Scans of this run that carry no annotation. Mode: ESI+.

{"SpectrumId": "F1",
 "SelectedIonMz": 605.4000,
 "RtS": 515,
 "mz": [605.4042,225.0721,200.9526,207.0676,545.3731,433.2579,493.2700,161.0614,179.0702,546.3945,197.0785,321.1045,243.0853,226.9544,381.1511,336.9298,200.9165,433.1919,545.2830,158.9661,494.2675,135.0050],
 "rel": [100,75,47,35,25,18,17,14,10,9,9,8,8,8,7,7,6,6,6,5,5,5]}

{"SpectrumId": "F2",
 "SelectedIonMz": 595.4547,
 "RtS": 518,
 "mz": [595.4506,283.2623,200.9527,311.2955,313.1955,312.3299,252.8696,340.3634,312.2927,320.8549,190.9214,184.8848,313.3208,158.9629,258.9333,256.0633,431.8672,374.1679],
 "rel": [100,13,12,10,9,8,7,6,6,4,4,4,4,3,2,2,2,2]}

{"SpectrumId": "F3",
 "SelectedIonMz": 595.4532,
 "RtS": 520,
 "mz": [595.4522,200.9541,184.8893,340.3590,311.2855,283.2542,252.8736,312.3167,226.9517,313.2019,330.3236,310.8677,312.2835,457.3463,158.9656,158.9384,233.0815,101.0604,252.8379,352.9125,242.9430,253.8842],
 "rel": [100,27,23,23,22,22,20,15,14,11,10,9,9,9,8,7,7,6,6,6,6,6]}

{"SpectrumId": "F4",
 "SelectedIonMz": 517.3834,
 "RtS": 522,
 "mz": [517.3786,237.1492,200.9505,135.0001,158.9615,244.8399,248.8831,246.0521,184.8849,407.2041,176.9949,262.8588,185.8933,295.1942],
 "rel": [100,17,13,9,9,6,6,5,5,5,5,5,5,5]}

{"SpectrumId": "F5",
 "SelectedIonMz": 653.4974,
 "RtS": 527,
 "mz": [653.4920,244.9800,200.9505,174.9529,226.9530,158.9671,216.9262,310.9322,310.8365,252.8741,371.2451,242.9377,320.8496,158.9381,380.9613,184.8848,362.9380,458.3496],
 "rel": [100,16,15,14,11,11,8,7,7,6,6,5,5,5,4,4,4,3]}

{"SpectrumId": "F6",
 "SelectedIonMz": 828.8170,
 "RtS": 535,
 "mz": [184.0705,226.9485,200.9531,158.9612,352.9001,216.9209,420.8677,826.6076,185.0770,352.8366,420.8933,825.6466,354.8862,284.9167,420.8397,362.9225,422.8814,227.9548,226.9134,336.9290,488.8901,270.9913],
 "rel": [100,79,40,24,14,13,12,12,11,11,10,9,9,8,8,8,8,7,7,7,7,7]}

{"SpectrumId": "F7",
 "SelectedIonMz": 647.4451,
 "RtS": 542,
 "mz": [647.4455,535.3242,200.9496,226.9508,216.9234,158.9631,423.1924,213.0824,242.9235,213.0392,310.9375,589.4202,134.9999,184.8675,218.8992,313.9587,537.3506,211.0593,174.9546,536.3441,320.8628,158.9360],
 "rel": [100,19,15,15,14,12,9,7,7,6,5,5,5,5,5,5,5,5,5,4,4,4]}

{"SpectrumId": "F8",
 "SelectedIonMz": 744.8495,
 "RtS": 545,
 "mz": [200.9527,336.9153,226.9515,158.9629,269.1021,472.8950,135.0026,218.9190,404.9120,216.9241,251.0803,268.9315,687.4758,689.4700,742.4774,575.3513,336.8444,270.9893,684.4750,205.0822,158.9402,268.8629],
 "rel": [100,23,23,17,15,9,6,6,6,6,6,6,5,4,4,4,4,4,4,4,3,3]}

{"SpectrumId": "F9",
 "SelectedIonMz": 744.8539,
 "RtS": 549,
 "mz": [200.9516,336.9233,226.9508,270.9695,158.9610,216.9232,404.9182,251.0975,135.0050,226.8871,294.9361,326.8883,233.0632,268.9419,269.0942,575.3647,208.8850,742.4925,218.9219,228.9430,252.0988,200.8909],
 "rel": [100,27,23,15,10,8,8,7,7,7,7,6,5,5,5,5,5,5,4,4,4,4]}

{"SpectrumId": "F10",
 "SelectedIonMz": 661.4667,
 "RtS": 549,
 "mz": [661.4683,225.0762,601.4448,549.3356,489.3265,161.0551,226.9458,602.4462,200.9498,437.2091,179.0687,320.8602,550.3456,603.4412,207.0543,226.0780,658.4750,197.0843,658.5051,189.0491,252.8763,216.9207],
 "rel": [100,60,21,17,17,11,10,10,10,8,8,8,7,7,7,7,7,7,6,6,6,5]}

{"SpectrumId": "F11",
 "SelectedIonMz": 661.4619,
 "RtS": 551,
 "mz": [661.4637,225.0743,601.4495,549.3369,658.4967,489.3180,659.5014,207.0634,226.0773,179.0693,602.4515,601.3782,200.9510,243.0820,320.8617,437.2064,226.9454,161.0604,490.3168,377.1859,550.3434,189.0540],
 "rel": [100,97,28,24,18,17,13,11,11,10,9,9,9,8,8,8,7,6,6,6,6,5]}

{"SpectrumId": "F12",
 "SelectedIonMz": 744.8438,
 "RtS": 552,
 "mz": [200.9491,251.0898,270.9757,336.9271,226.9519,269.1014,404.9095,158.9577,201.9541,233.0850,742.5244,135.0026,688.5021,308.1362,687.4337,630.3797,666.5348,336.8534,446.8223,218.9054,206.8979,575.3033],
 "rel": [100,35,26,22,21,16,14,11,10,10,8,8,7,7,7,7,6,6,6,5,5,5]}

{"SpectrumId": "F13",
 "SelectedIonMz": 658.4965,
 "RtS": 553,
 "mz": [225.0750,658.4921,549.3369,601.4407,546.3644,489.3148,226.9503,200.9561,207.0638,550.3410,437.2096,656.4785,216.9211,546.2964,377.1969,544.3652,252.8733,434.2561,197.0822,656.5244,179.0560,602.4561],
 "rel": [100,91,40,30,26,25,20,18,18,17,17,16,15,15,13,12,11,11,10,9,9,9]}

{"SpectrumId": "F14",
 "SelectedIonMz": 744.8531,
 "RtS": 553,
 "mz": [200.9522,336.9260,251.0938,270.9684,226.9524,158.9632,742.5112,205.0825,336.8905,135.0003,268.9419,472.8998,269.0979,404.9222,306.1381,216.9335,308.1487,406.9291,233.0831,404.8894,687.4722,200.9080],
 "rel": [100,24,19,15,14,12,10,10,9,7,7,6,6,6,6,6,6,5,5,5,5,5]}

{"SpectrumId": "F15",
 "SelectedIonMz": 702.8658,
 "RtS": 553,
 "mz": [226.9487,158.9640,362.9177,200.9497,216.9165,310.9180,158.9324],
 "rel": [100,18,11,8,4,3,3]}

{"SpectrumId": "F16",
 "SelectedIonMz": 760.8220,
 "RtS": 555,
 "mz": [226.9489,216.9225,757.5339,200.9520,158.9659,352.8949,354.8866,218.9127,216.8919,184.0674,362.9298,422.8830,284.9167,756.5446,320.1485,260.9102,294.9384,312.9796,690.5013,135.0046,420.8116,352.9659],
 "rel": [100,41,21,17,17,11,10,9,8,8,8,7,7,6,6,5,5,5,5,5,5,5]}

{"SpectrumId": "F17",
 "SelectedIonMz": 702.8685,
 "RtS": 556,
 "mz": [226.9487,158.9651,362.9160,200.9504,227.9498,362.8466,294.8696,294.9261,158.9428],
 "rel": [100,20,11,9,5,4,4,3,3]}

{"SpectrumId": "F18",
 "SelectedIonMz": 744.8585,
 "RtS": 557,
 "mz": [200.9508,226.9505,336.9268,158.9645,270.9742,404.9156,268.9357,201.9529,218.9181,270.9278,404.8570,135.0034,252.8712,202.9640,461.2397,336.8535,428.7728,590.8447,176.0692,472.9084],
 "rel": [100,25,25,13,12,6,6,6,5,5,5,4,4,4,4,3,3,3,3,3]}

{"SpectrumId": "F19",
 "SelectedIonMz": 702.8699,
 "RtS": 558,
 "mz": [226.9505,158.9646,200.9499,362.9201,227.9564,294.8652,362.8593,294.9200,228.9592],
 "rel": [100,32,14,8,4,4,4,3,3]}

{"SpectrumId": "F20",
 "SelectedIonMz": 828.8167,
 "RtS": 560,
 "mz": [226.9508,216.9206,184.0752,158.9596,352.8893,200.9535,362.9283,294.9314,185.0713,420.8847,354.9034,227.9514,218.9151,422.8920,404.8953,556.8622,422.8549,218.9704,227.0069,456.8340,174.9464,553.9019],
 "rel": [100,51,46,32,31,27,26,16,14,12,11,10,9,9,9,9,8,8,7,7,7,7]}

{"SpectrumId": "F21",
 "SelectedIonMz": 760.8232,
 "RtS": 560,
 "mz": [226.9516,216.9191,352.8990,158.9595,218.9191,200.9520,362.9262,354.8961,420.8844,555.2916,284.9026,420.8568,421.9023,336.9195,135.0108,200.9081,421.2324,422.8696,430.9019,154.9940,216.8789,270.9754],
 "rel": [100,50,22,20,18,15,14,12,11,9,8,7,6,6,6,5,5,5,5,5,5,4]}

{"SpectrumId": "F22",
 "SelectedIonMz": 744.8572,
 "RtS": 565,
 "mz": [200.9519,336.9243,226.9473,270.9777,216.9224,404.9119,472.9021,134.9951,337.9288,268.9434,265.9602,540.8648,158.9622,488.8978,294.9351,354.8958,243.9353,198.0191,238.9051,242.9157,406.9231,429.1500],
 "rel": [100,33,22,18,13,8,6,5,5,4,4,4,4,3,3,3,3,3,3,3,3,3]}

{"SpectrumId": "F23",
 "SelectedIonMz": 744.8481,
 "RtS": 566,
 "mz": [200.9524,226.9518,336.9272,270.9753,158.9619,135.0023,404.9191,216.9209,268.9192,336.8191,378.9232,410.8529,370.8829,243.9430,362.9330,402.0523,338.8729,210.8821,202.9915,472.9053,742.5062,448.9501],
 "rel": [100,30,21,16,11,8,6,6,5,5,5,4,4,4,4,4,4,4,3,3,3,3]}

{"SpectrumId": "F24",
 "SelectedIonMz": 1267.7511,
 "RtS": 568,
 "mz": [1199.7749,1200.7794,1201.7595,1200.6639,1199.6176,1202.7944,1201.6576,1203.7638,742.9394,1200.3643],
 "rel": [100,83,26,15,13,10,8,5,3,3]}

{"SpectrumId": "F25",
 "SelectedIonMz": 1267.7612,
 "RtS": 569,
 "mz": [1199.7747,1200.7870,1201.7743,1199.6572,1202.7742,1200.5135,896.8032,608.8620,727.7372,388.8095,532.6849,488.8795,792.7944],
 "rel": [100,91,33,20,13,6,6,6,5,5,5,4,4]}

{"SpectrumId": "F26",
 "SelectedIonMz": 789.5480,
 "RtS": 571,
 "mz": [789.5446,226.9440,200.9507,279.0839,297.0909,184.0743,216.9215,310.9245,158.9622,617.4088,244.9745,729.5341,730.5446,235.0913,243.9336,786.5916,174.9489,336.9199,787.5423,362.8973,243.9636,514.9042],
 "rel": [100,56,33,32,31,22,21,19,16,16,16,14,13,12,11,11,9,8,8,7,7,7]}

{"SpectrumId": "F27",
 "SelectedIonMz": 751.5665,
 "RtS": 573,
 "mz": [751.5668,226.9496,216.9230,336.9180,469.3151,218.9148,200.9514,158.9596,709.3839,710.3927,227.9526,420.8912,243.9364,135.0034,362.9295,410.8633,462.8952,344.8642,352.9049,242.9357,710.3445,284.9147],
 "rel": [100,13,11,4,4,4,3,2,2,2,2,2,2,2,2,1,1,1,1,1,1,1]}

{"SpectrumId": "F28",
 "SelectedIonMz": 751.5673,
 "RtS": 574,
 "mz": [751.5684,226.9498,216.9203,469.3087,158.9624,200.9472,352.8902,710.3722,206.8962,226.9114,478.8393,394.8968,227.9513,470.3080,218.9220,613.4554,342.8655,384.8564,326.9111,420.8851,410.8588,294.9330],
 "rel": [100,13,8,4,4,3,3,2,2,2,2,2,2,2,1,1,1,1,1,1,1,1]}

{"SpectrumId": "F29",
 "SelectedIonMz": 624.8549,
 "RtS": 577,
 "mz": [622.0319,226.9504,623.0323,216.9234,540.0020,539.9731,200.9569,158.9632,558.0286,393.9708,557.9884,455.9734,415.9723,477.9883,218.9092,311.3009,158.9234,476.0092,331.9566,124.0043,227.9550,413.9648],
 "rel": [100,52,26,22,22,16,14,11,8,8,7,7,6,6,5,5,4,4,4,4,4,4]}

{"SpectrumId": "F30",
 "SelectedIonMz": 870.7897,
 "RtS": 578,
 "mz": [226.9534,200.9519,158.9608,362.9289,430.8931,270.9804,394.8850,336.9304,227.9607,134.9991,396.8828,226.8975,201.9564,294.9407,336.8736,216.9214,405.8835,462.8531,532.8527,532.4675,256.9602,498.8592],
 "rel": [100,21,21,14,13,12,10,10,9,8,8,7,7,6,5,5,5,5,4,4,4,4]}

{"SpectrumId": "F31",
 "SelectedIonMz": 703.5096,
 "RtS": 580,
 "mz": [703.5092,226.9500,158.9647,591.3834,592.3866,362.9151,294.9372,367.1355,479.2596,218.9153,227.9497,216.9228,200.9415],
 "rel": [100,98,35,26,12,12,8,5,5,4,3,3,3]}

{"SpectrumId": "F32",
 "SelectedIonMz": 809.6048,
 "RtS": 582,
 "mz": [809.6086,200.9526,226.9520,336.9266,158.9594,216.9224,270.9674,184.0735,352.8879,268.9341,527.3547,232.9160,472.9024,310.9388,488.8445,323.1874,134.9977,218.9230,261.0629,329.2414,308.9779,462.8554],
 "rel": [100,19,18,16,7,5,4,3,3,3,3,3,3,2,2,2,2,2,2,2,2,2]}

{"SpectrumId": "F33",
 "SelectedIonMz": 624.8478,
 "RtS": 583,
 "mz": [622.0266,216.9243,226.9496,540.0093,158.9638,623.0328,200.9493,218.9209,621.9162,476.0011,477.9885,621.4960,455.9873,540.9985,340.3577,413.9784,393.9212,311.3020,456.9981,557.9914,160.0320,309.9431],
 "rel": [100,41,37,20,20,17,13,12,11,10,7,7,6,4,4,4,4,4,4,4,4,4]}

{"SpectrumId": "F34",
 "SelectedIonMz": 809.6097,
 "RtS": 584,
 "mz": [809.6105,200.9517,226.9530,158.9632,336.9247,184.0749,472.9034,135.0049,216.9212,270.9817,404.8757,218.9188,378.9103,404.9158,527.3352,344.8604,362.9319,430.9145,310.9210,299.1234,137.0584,320.8668],
 "rel": [100,20,13,8,7,5,5,4,4,3,3,3,2,2,2,2,2,2,2,2,2,1]}

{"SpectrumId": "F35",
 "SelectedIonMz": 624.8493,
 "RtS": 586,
 "mz": [622.0273,226.9519,216.9194,158.9626,623.0208,200.9473,540.0101,218.9158,393.9608,558.0158,340.3607,415.9803,351.9625,311.2590,621.8517,352.9351,541.0245,477.9366,557.9788,456.0020,475.9955,393.9317],
 "rel": [100,48,32,26,19,19,13,10,7,5,5,5,5,5,5,5,5,5,4,4,4,4]}

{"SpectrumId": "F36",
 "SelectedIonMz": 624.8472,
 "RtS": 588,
 "mz": [622.0310,226.9502,623.0402,158.9622,540.0092,216.9218,200.9523,218.9202,621.9034,558.0171,477.9440,559.0258,415.9658,393.9591,478.0008,174.9507,352.9061,455.9764,294.9350,413.9651,418.2119,158.9369],
 "rel": [100,32,23,20,19,18,17,10,9,8,5,5,4,4,4,4,4,4,4,3,3,3]}

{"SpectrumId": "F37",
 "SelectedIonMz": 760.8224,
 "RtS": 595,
 "mz": [226.9487,216.9247,158.9620,352.8950,218.9191,200.9445,362.9180,420.8779,227.9574,294.9362,430.9164,135.0037,270.9769,691.5054,284.9073,354.8799,422.8798,757.1115,353.9381,270.9394,175.0305,488.8369],
 "rel": [100,42,26,22,13,11,7,7,7,7,7,7,6,5,5,5,4,4,4,4,4,4]}

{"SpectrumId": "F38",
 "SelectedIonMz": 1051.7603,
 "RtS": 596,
 "mz": [226.9525,1051.7579,200.9443,158.9591,226.9219,362.9263,227.9566,430.9182,336.9240,216.9165,270.9745,352.8888,294.9322,642.8528,176.0743,572.8482,472.8701,530.8599,666.7952,596.8702,542.1172,498.9136],
 "rel": [100,59,25,22,22,20,17,15,11,11,10,9,8,8,8,8,8,7,7,7,7,7]}

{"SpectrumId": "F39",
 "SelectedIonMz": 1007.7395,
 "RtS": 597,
 "mz": [1007.7385,226.9508,158.9603,362.9229,430.9122,294.9379,498.9062,200.9507,464.8910,270.9785,216.9156,336.9317,472.8927,462.8939,598.8713,326.9017,430.8626,566.8906,530.8629,394.8869,404.9164,394.8405],
 "rel": [100,68,16,13,11,10,10,9,8,8,7,7,6,5,5,5,5,5,5,4,4,4]}

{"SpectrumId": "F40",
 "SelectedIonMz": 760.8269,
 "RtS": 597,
 "mz": [226.9499,216.9215,158.9632,352.8977,218.9177,200.9543,420.8744,362.9112,158.9187,270.9790,354.9026,294.9274,336.9261,422.8904,227.9618,351.0316,284.9106,268.9462,353.8426,317.1918,438.1347,420.8087],
 "rel": [100,49,22,19,19,17,10,9,7,7,6,5,5,5,4,4,4,4,4,3,3,3]}

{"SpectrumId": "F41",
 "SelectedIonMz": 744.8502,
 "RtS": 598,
 "mz": [200.9534,226.9509,270.9788,336.9217,158.9668,741.4995,404.9130,134.9981,200.9132,742.4987,268.9298,216.9031,472.9041,685.4316,294.9352,158.9411,406.9283,362.8521,336.8638,404.8546,615.5005,340.0216],
 "rel": [100,40,27,24,12,11,9,9,7,7,5,5,4,4,4,4,4,4,4,3,3,3]}

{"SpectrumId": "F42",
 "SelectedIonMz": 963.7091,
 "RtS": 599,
 "mz": [963.7180,226.9508,420.8857,430.9179,362.9246,352.8958,158.9582,216.9261,336.9232,200.9502,557.8912,294.9333,404.9192,488.8471,624.8771,159.9701,437.1945,541.8864,540.8899,405.8857,352.8504,692.8668],
 "rel": [100,38,16,9,8,7,6,6,5,5,5,5,3,3,3,3,2,2,2,2,2,2]}

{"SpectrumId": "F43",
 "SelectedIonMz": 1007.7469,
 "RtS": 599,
 "mz": [226.9502,1007.7473,362.9303,430.9157,270.9802,158.9619,200.9532,462.8585,336.9268,396.8887,472.9022,498.9007,566.8683,404.8994,227.9552,270.9556,598.8438,431.8983,294.9348,404.9236,363.9294,532.9138],
 "rel": [100,66,34,30,21,18,18,13,11,10,10,9,9,8,8,7,7,7,7,7,6,6]}

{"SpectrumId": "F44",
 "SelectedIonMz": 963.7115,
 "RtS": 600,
 "mz": [963.7137,226.9507,420.8852,352.8931,430.9182,362.9215,216.9204,200.9531,354.8970,158.9573,294.9379,686.4354,488.8781,363.9188,270.9795,336.9266,626.8595,490.8625,422.8851,558.8297,218.9095,488.8236],
 "rel": [100,76,26,20,17,16,15,13,10,9,9,8,7,7,6,6,5,5,5,5,5,4]}

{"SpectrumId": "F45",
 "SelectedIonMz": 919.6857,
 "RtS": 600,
 "mz": [919.6838,226.9507,200.9491,294.9402,362.9284,378.9230,216.9230,917.6588,446.9046,158.9555,226.9075,420.8702,270.9781,351.0987,175.0397,310.9229,314.9912,243.9398,540.8851,176.0691,311.9290,242.9457],
 "rel": [100,25,15,7,7,7,6,6,5,5,4,4,4,3,3,3,3,3,3,3,3,3]}

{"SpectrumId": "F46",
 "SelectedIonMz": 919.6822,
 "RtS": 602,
 "mz": [919.6846,226.9485,158.9620,362.9279,216.9220,446.9051,200.9482,917.6188,378.9024,218.9170,447.8941,336.9272,310.9234,379.9301,430.9047,270.9716,294.9383,514.8242,375.8830,431.9200,312.0375,119.0818],
 "rel": [100,23,11,8,8,6,6,5,5,5,4,4,4,4,4,4,3,3,2,2,2,2]}

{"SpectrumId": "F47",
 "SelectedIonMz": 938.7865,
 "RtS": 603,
 "mz": [226.9524,362.9265,430.9139,200.9461,270.9789,394.8902,158.9583,336.9180,430.8794,294.9316,216.9215,460.8602,268.9424,634.8704,472.8761,498.8791,326.8990,462.8860,396.8912,227.9470,159.9753,298.0193],
 "rel": [100,27,22,21,20,15,15,11,10,9,9,9,8,7,6,6,6,6,6,5,5,5]}

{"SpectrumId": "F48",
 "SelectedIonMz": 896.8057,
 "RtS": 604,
 "mz": [226.9479,216.9249,362.9220,352.9000,200.9507,420.8893,218.9143,158.9660,430.9072,226.9139,227.9570,270.9770,176.0741,488.8613,200.9288,135.0014,422.8808,284.9039,336.9266,540.8808,352.8577,294.9279],
 "rel": [100,65,38,35,22,22,18,15,15,14,14,13,13,11,10,10,9,9,8,8,8,8]}

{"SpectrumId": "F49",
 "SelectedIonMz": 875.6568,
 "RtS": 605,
 "mz": [875.6553,226.9511,336.9227,200.9504,158.9658,430.9225,294.9184,227.9514,265.9500,472.9119,270.9758,216.9219,430.9005,404.9059,362.9076,310.9228,396.8800,540.8810,505.8343,396.9144,411.9952,202.9965],
 "rel": [100,48,16,15,15,8,8,8,8,7,7,7,6,6,5,5,5,4,4,4,4,4]}

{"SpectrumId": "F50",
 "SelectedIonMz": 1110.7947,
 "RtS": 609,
 "mz": [226.9500,430.9177,498.8987,362.9230,566.8788,158.9614,702.8643,634.8788,294.9376,770.8467,431.9190,336.9069,838.8666,135.0070,608.8826,568.8243,200.9395,566.8168,608.8348,430.7822,564.7654,462.8936],
 "rel": [100,70,44,36,28,21,20,19,15,13,11,9,8,7,7,7,6,6,6,6,6,6]}

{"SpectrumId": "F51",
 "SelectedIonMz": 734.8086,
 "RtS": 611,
 "mz": [226.9494,158.9630,200.9493,294.9391,260.9458,135.0028,270.9822,362.9323,226.8918,362.8948,430.9337,301.2149,192.9149,216.8955,498.8967,437.1885,227.9537,216.9280,336.9215,691.5156,214.9891,320.8548],
 "rel": [100,37,28,12,11,11,10,10,7,6,5,5,4,4,4,4,4,4,4,4,4,4]}

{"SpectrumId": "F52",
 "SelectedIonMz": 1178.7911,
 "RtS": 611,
 "mz": [226.9516,430.9160,362.9297,498.8999,566.8906,770.8510,158.9655,634.8754,362.8855,336.9249,702.8612,294.9359,906.8301,270.9757,431.9099,838.8074,158.9474,462.8579,472.9014,227.9566,226.9103,200.9389],
 "rel": [100,41,29,22,22,16,12,10,9,8,8,8,7,7,7,6,6,6,6,6,6,5]}

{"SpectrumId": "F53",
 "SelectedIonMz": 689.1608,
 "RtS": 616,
 "mz": [689.1588,226.9522,216.9258,158.9671,158.9501,361.0229,685.4344,686.4427,200.9525,239.0925,359.0232,227.0339,430.0734,687.4435,301.0541,360.0292,167.0528,243.9263,336.9318,213.0082,356.0778,355.0761],
 "rel": [100,39,24,12,11,10,8,8,7,7,7,6,6,6,5,5,5,5,5,5,5,4]}

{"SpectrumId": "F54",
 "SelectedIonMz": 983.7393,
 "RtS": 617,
 "mz": [983.7404,226.9522,200.9537,158.9626,472.8982,270.9820,336.9301,362.9276,447.9169,498.8942,420.8742,176.0637,845.6092,216.9307,438.9844,315.0094,572.9883,464.8890,643.4680,435.9510,312.0461,430.9230],
 "rel": [100,54,19,17,12,11,10,10,10,8,7,7,6,6,6,6,6,6,6,5,5,5]}

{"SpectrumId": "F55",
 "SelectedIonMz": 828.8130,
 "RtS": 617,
 "mz": [226.9484,216.9206,158.9654,352.8926,218.9191,362.9311,420.8930,430.9120,200.9544,354.8889,437.1897,294.9354,430.8785,422.8889,284.9130,184.0723,226.8907,825.6253,227.9613,162.0476,473.9236,243.9478],
 "rel": [100,37,33,26,21,13,13,11,9,8,8,8,7,7,6,6,6,6,5,5,5,5]}

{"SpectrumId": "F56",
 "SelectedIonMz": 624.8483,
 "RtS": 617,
 "mz": [622.0336,226.9519,158.9642,216.9198,623.0385,540.0092,200.9517,218.9222,477.9954,558.0238,539.9686,475.9827,217.9278,541.0229,228.9548,311.2910,331.9485,280.8918,394.9887,622.9446,340.3673,352.8995],
 "rel": [100,29,27,25,21,21,18,10,10,9,7,7,6,6,5,5,5,3,3,3,3,3]}

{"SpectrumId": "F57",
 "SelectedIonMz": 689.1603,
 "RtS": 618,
 "mz": [689.1589,226.9505,216.9225,361.0280,158.9653,200.9492,686.4156,685.4472,134.9986,431.0873,239.0865,336.9156,359.0335,357.0754,360.0320,355.0608,167.0519,225.0163,238.9041,287.0200,240.0953,288.0008],
 "rel": [100,35,26,16,13,10,10,9,7,7,6,6,6,6,5,5,5,5,5,5,4,4]}

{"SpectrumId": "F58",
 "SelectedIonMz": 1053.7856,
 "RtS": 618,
 "mz": [1053.7919,226.9538,430.9256,158.9600,575.8557,270.9810,362.9042,514.9031,227.0352,404.9130,298.0210,440.8947,200.9532,216.9287,352.8926,336.9070,462.8718,243.9509,406.9683,109.1045,498.9009,342.8762],
 "rel": [100,83,16,15,8,8,7,7,7,7,6,6,6,6,5,5,5,5,5,5,5,5]}

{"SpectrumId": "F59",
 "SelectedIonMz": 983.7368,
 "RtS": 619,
 "mz": [983.7436,226.9504,200.9500,158.9627,362.9360,430.9149,216.9265,540.8898,404.9179,227.9619,352.8978,336.9251,298.0292,270.9810,362.8844,488.8482,437.1945,472.8572,420.8735,472.9028,256.9674,268.9341],
 "rel": [100,91,22,17,16,15,15,15,14,13,10,9,9,8,8,7,7,7,7,6,6,6]}

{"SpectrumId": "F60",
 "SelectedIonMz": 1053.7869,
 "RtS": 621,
 "mz": [226.9520,1053.7877,362.9279,158.9554,430.9125,270.9699,200.9519,336.9303,514.8771,309.2806,379.9102,430.8561,566.8570,243.9444,352.8990,442.3660,327.2358,472.8995,134.9967,568.0889,216.8763,276.9396],
 "rel": [100,54,18,16,15,14,9,9,8,8,7,6,6,6,6,6,6,6,6,5,5,5]}

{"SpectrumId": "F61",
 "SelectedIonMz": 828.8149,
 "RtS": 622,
 "mz": [226.9516,216.9237,352.8964,158.9638,420.8753,270.9814,362.9277,294.9468,430.9134,336.9289,556.8674,488.8608,354.9009,184.0742,200.9498,352.8452,217.9281,227.9461,498.9148,378.8983,472.8689,540.8941],
 "rel": [100,40,22,18,15,12,9,8,8,7,7,7,6,5,5,5,5,5,5,4,4,4]}

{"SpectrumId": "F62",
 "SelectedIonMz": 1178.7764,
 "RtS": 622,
 "mz": [226.9523,430.9098,498.9041,362.9247,566.8804,634.8647,431.9124,498.8677,702.8684,770.8494,158.9638,362.8806,540.8942,270.9794,770.7618,227.9463,104.0965,626.8542,174.0149,294.9425,161.0197,635.8632],
 "rel": [100,52,38,35,28,23,14,13,12,10,10,9,8,7,7,6,6,6,5,5,5,5]}

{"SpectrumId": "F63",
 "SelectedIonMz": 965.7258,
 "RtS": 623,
 "mz": [965.7278,226.9503,216.9244,362.9288,430.9157,420.8882,158.9657,200.9539,135.0020,352.8971,294.9323,336.9112,556.8718,472.9002,488.8638,218.9089,404.9058,362.8822,422.8718,566.8945,309.2707,540.8846],
 "rel": [100,16,6,6,5,5,5,4,3,3,3,2,2,2,2,2,2,2,1,1,1,1]}

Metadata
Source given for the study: animalia
MS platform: maXis
Preparation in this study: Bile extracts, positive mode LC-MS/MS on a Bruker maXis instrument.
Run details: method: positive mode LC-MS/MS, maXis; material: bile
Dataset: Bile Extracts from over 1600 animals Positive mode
